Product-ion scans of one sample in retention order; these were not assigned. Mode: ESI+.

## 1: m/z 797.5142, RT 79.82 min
ProductMz,rel. int.
100.9017,37
129.9561,37
175.9811,32
406.2479,56
485.3253,47
550.3165,66
629.3433,37
765.4822,617
782.4818,215
797.5110,1000

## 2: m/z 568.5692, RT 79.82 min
ProductMz,rel. int.
283.2632,477
284.2950,667
311.2946,467
312.3257,587
568.5665,1000

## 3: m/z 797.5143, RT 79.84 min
ProductMz,rel. int.
391.2566,35
402.2105,38
406.2497,50
458.7525,41
564.8097,33
635.4243,38
765.4856,500
769.5067,40
782.4821,242
797.5106,1000

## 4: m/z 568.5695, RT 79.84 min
ProductMz,rel. int.
88.0767,31
102.0915,33
283.2630,503
284.2948,503
311.2944,454
312.3263,647
568.5659,1000

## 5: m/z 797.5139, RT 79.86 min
ProductMz,rel. int.
550.3180,103
578.3119,43
635.4285,56
737.4856,51
754.4966,30
765.4838,454
769.5150,47
782.4873,188
795.3129,33
797.5117,1000

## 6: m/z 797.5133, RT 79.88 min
ProductMz,rel. int.
550.3262,42
578.3101,26
635.4326,89
737.4973,34
765.4861,417
767.4763,40
779.5081,25
782.4835,190
795.0956,27
797.5106,1000

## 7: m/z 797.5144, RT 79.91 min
ProductMz,rel. int.
550.3145,79
578.3103,84
635.4331,49
737.4810,41
751.4723,33
765.4850,426
767.4670,30
769.5159,33
782.4930,210
797.5111,1000

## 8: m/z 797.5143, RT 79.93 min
ProductMz,rel. int.
548.2967,34
550.3174,39
578.3135,36
635.4330,88
737.4867,34
765.4853,507
767.4576,32
769.5164,43
782.4899,277
797.5117,1000

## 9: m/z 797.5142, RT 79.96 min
ProductMz,rel. int.
392.2695,36
406.2485,45
550.3200,99
578.3086,49
635.4276,41
765.4841,562
766.4882,41
779.5005,31
782.4883,221
797.5118,1000

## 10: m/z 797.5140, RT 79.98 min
ProductMz,rel. int.
145.0769,38
179.0364,38
297.0852,43
382.4286,38
524.3807,44
737.4899,56
765.4849,550
773.9337,37
782.4844,224
797.5110,1000

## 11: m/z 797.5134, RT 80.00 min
ProductMz,rel. int.
62.9424,37
90.1047,46
104.1095,47
205.7644,41
383.9856,48
390.7628,50
765.4832,671
782.4838,198
797.5085,1000

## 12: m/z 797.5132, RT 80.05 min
ProductMz,rel. int.
154.9982,48
392.2695,69
406.2467,63
635.4307,74
765.4839,676
774.3206,56
782.4884,284
797.5119,1000

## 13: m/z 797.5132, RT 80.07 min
ProductMz,rel. int.
365.2509,36
523.2592,34
550.3151,38
579.8846,41
635.4326,62
657.3548,36
750.4632,58
765.4820,476
782.4818,181
797.5131,1000

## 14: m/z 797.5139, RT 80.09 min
ProductMz,rel. int.
114.9401,31
354.1654,27
392.2694,44
578.3118,45
635.4294,36
664.4453,32
765.4856,508
782.4825,153
797.5091,1000

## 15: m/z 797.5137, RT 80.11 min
ProductMz,rel. int.
392.2701,36
485.3899,35
550.3184,94
635.4338,85
642.3228,36
765.4843,479
767.4493,32
769.5038,34
782.4834,156
797.5107,1000

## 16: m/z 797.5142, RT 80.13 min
ProductMz,rel. int.
84.0173,23
112.8386,33
205.9525,31
550.3200,36
578.3103,53
635.4275,42
737.4876,43
765.4872,505
782.4877,190
797.5121,1000

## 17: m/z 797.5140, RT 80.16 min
ProductMz,rel. int.
346.2859,37
519.7540,30
550.3195,53
578.3103,54
635.4313,43
723.8689,35
765.4829,456
769.5165,40
782.4872,211
797.5108,1000

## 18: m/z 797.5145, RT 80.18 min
ProductMz,rel. int.
190.8410,43
219.2633,36
228.9853,43
244.8278,41
335.3090,43
392.2676,49
550.3179,46
765.4788,440
782.4879,205
797.5129,1000

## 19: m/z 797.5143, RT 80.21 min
ProductMz,rel. int.
112.1054,52
221.8576,52
330.2383,43
357.0591,43
406.2471,47
550.3171,62
765.4840,558
780.4874,56
782.4835,186
797.5123,1000

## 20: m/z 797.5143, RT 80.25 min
ProductMz,rel. int.
175.0501,46
765.4804,556
782.4874,244
797.5103,1000

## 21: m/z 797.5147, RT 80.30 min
ProductMz,rel. int.
205.0383,37
234.2215,37
449.8257,40
550.3125,51
737.4850,62
765.4846,686
782.4871,151
797.5093,1000

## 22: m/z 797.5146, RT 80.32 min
ProductMz,rel. int.
330.2334,37
390.7786,36
406.2462,47
550.3159,60
720.9955,48
737.4833,61
765.4839,622
769.5126,54
782.4852,228
797.5100,1000

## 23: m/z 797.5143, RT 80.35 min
ProductMz,rel. int.
81.0606,38
270.8589,40
367.4540,47
373.8882,42
578.3179,49
584.5477,49
635.4337,56
765.4840,539
782.4774,203
797.5104,1000

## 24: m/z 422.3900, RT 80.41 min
ProductMz,rel. int.
57.0710,229
71.0866,352
85.1023,148
89.0604,1000
107.0713,43
133.0861,425
177.1129,116
195.1226,322
351.7431,48

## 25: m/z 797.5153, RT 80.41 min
ProductMz,rel. int.
95.8734,48
330.3256,48
578.3163,57
642.1142,49
732.8877,56
765.4827,504
769.4807,44
782.4837,154
788.9995,45
797.5089,1000

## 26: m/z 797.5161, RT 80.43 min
ProductMz,rel. int.
160.8048,47
203.0449,49
279.0373,54
469.6577,52
528.3292,69
530.7724,54
635.4341,55
765.4868,477
782.4858,244
797.5125,1000

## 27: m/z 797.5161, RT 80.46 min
ProductMz,rel. int.
88.9960,63
213.1828,63
338.6954,65
365.1554,72
550.3116,74
551.3420,68
555.1308,65
765.4867,544
782.4854,118
797.5110,1000

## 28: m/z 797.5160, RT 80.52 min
ProductMz,rel. int.
88.0563,61
172.8828,66
335.8399,72
360.0474,61
392.2671,92
399.0052,60
550.3209,108
635.4370,66
765.4830,596
797.5112,1000

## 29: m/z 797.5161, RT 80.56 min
ProductMz,rel. int.
118.8601,39
146.0864,34
215.7733,35
406.2528,50
550.3188,53
628.3928,38
765.4871,666
778.8036,40
782.4866,208
797.5122,1000

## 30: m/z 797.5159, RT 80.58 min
ProductMz,rel. int.
392.2718,40
516.2289,33
550.3175,48
571.3719,37
578.3110,42
764.4637,33
765.4838,504
780.4948,33
782.4880,186
797.5092,1000

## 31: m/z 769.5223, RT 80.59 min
ProductMz,rel. int.
69.9598,78
232.2063,376
493.2949,110
507.3124,438
537.3107,602
538.3166,368
550.3177,525
702.4640,79
752.4888,862
769.5123,1000

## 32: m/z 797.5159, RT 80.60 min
ProductMz,rel. int.
316.9959,30
406.2464,31
550.3148,57
578.3110,57
635.4273,62
765.4854,553
767.4703,35
769.5154,43
782.4792,171
797.5125,1000

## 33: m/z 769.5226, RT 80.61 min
ProductMz,rel. int.
232.2065,399
493.2926,83
507.3111,433
537.3129,518
538.3201,402
550.3171,515
702.4769,101
726.5071,73
752.4895,1000
769.5156,849

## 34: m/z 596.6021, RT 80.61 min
ProductMz,rel. int.
283.2631,434
311.2945,529
312.3259,702
340.3571,529
536.2997,34
568.3311,76
596.5964,1000

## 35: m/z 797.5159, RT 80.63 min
ProductMz,rel. int.
326.0620,31
392.2679,31
490.6530,31
578.3128,119
635.4360,62
765.4844,500
769.5092,33
770.9623,30
782.4834,127
797.5114,1000

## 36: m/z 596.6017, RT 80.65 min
ProductMz,rel. int.
283.2633,449
311.2942,566
312.3261,743
340.3575,623
340.3965,39
358.3699,33
391.7645,40
596.5975,1000

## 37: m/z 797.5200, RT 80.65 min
ProductMz,rel. int.
221.8871,37
578.3137,55
635.4240,52
765.4811,460
782.4874,169
797.5120,1000

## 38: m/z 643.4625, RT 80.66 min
ProductMz,rel. int.
519.3989,316
520.3729,50
535.3897,1000
593.4185,105
610.4437,47
611.4307,230
625.4480,390
643.4632,231

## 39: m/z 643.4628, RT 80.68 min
ProductMz,rel. int.
519.3970,407
520.3712,86
535.3905,1000
593.4197,101
611.4323,220
625.4481,370
643.4688,146

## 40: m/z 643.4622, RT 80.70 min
ProductMz,rel. int.
519.3961,416
520.3693,145
535.3901,1000
593.4187,138
611.4292,281
625.4467,474
643.4595,234

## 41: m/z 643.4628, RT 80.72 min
ProductMz,rel. int.
249.0008,45
391.2664,51
519.3926,404
520.3749,41
535.3904,1000
593.4189,163
611.4315,224
625.4465,376
643.4635,186

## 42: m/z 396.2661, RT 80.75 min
ProductMz,rel. int.
195.0792,45
196.0878,40
244.2060,55
336.2436,139
364.2383,351
382.2487,1000

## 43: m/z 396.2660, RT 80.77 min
ProductMz,rel. int.
244.2066,51
336.2433,143
364.2382,318
382.2488,1000

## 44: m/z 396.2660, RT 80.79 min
ProductMz,rel. int.
244.2048,57
336.2433,143
364.2383,345
382.2486,1000

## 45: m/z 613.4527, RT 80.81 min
ProductMz,rel. int.
57.0709,37
89.0606,57
170.0183,33
320.1750,48
376.2395,281
377.2451,54
392.2696,138
497.0422,28
596.4238,189
613.4462,1000

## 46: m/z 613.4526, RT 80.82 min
ProductMz,rel. int.
89.0605,113
320.1756,34
376.2386,265
377.2474,38
378.2530,45
388.2322,24
392.2672,124
595.4347,45
596.4220,228
613.4480,1000

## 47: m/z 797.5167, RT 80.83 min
ProductMz,rel. int.
195.8120,71
263.7783,69
404.2193,75
578.3101,138
601.2340,67
650.0380,71
655.2756,84
765.4890,548
782.4796,250
797.5103,1000

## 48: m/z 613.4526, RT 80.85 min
ProductMz,rel. int.
57.0710,50
89.0604,100
320.1762,74
376.2383,269
377.2464,79
378.2529,50
392.2695,51
595.4358,62
596.4224,206
613.4470,1000

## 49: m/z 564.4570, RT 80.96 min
ProductMz,rel. int.
53.9033,35
161.9485,35
186.9666,36
210.8518,34
278.9090,36
359.0216,42
409.2719,476
410.2817,137
537.4999,41
564.4531,1000

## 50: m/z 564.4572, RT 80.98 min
ProductMz,rel. int.
61.0344,27
319.8521,32
407.2605,29
409.2723,584
410.2812,196
477.9405,32
564.4521,1000

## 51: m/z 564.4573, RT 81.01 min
ProductMz,rel. int.
409.2715,649
409.4542,31
410.2804,169
564.4526,1000

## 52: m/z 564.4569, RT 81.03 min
ProductMz,rel. int.
61.0637,23
322.8846,24
409.2724,536
410.2818,169
564.4528,1000

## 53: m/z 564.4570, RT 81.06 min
ProductMz,rel. int.
85.0765,35
183.8570,28
371.8204,27
409.2724,570
410.2800,131
451.4058,26
524.1414,29
564.4533,1000

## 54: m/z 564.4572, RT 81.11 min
ProductMz,rel. int.
70.0664,55
85.0767,188
86.9712,41
128.1183,307
159.1746,37
242.2483,44
409.2717,542
410.2814,177
564.4518,1000

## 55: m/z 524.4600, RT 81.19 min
ProductMz,rel. int.
57.0709,258
71.0866,110
85.1023,60
89.0603,540
145.1224,60
248.2007,1000
271.8398,62
367.3110,69
422.9207,68
437.2714,60

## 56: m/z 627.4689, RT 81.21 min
ProductMz,rel. int.
406.2486,47
440.2564,118
503.3981,45
519.3934,113
528.4003,184
578.4143,51
595.4374,1000
596.4429,46
627.4626,220

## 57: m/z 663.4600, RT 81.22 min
ProductMz,rel. int.
59.0502,54
102.0947,51
217.9206,53
226.8270,53
318.9873,69
383.1429,76
439.2024,455
495.2663,1000
515.4184,58
551.3273,256

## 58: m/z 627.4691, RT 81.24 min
ProductMz,rel. int.
519.3920,118
528.3950,204
595.4362,1000
596.4388,41
627.4645,153

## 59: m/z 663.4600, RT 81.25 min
ProductMz,rel. int.
59.0502,70
125.0330,58
393.2805,65
412.8915,65
439.2046,342
459.4808,72
466.1818,71
495.2658,1000
551.3271,312
623.8798,72

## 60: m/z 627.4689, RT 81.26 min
ProductMz,rel. int.
380.2683,47
406.2456,47
440.2580,45
503.4026,40
519.3933,174
528.3938,270
578.4075,43
595.4367,1000
627.4674,145

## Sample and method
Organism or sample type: Streptomyces coelicolor
Mass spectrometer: Diones UltiMate 3000
Preparation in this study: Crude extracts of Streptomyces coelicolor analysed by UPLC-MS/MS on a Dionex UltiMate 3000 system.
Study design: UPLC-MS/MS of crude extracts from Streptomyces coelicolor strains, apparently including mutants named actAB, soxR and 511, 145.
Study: Streptomyces data August 2019
Tags: Streptomyces
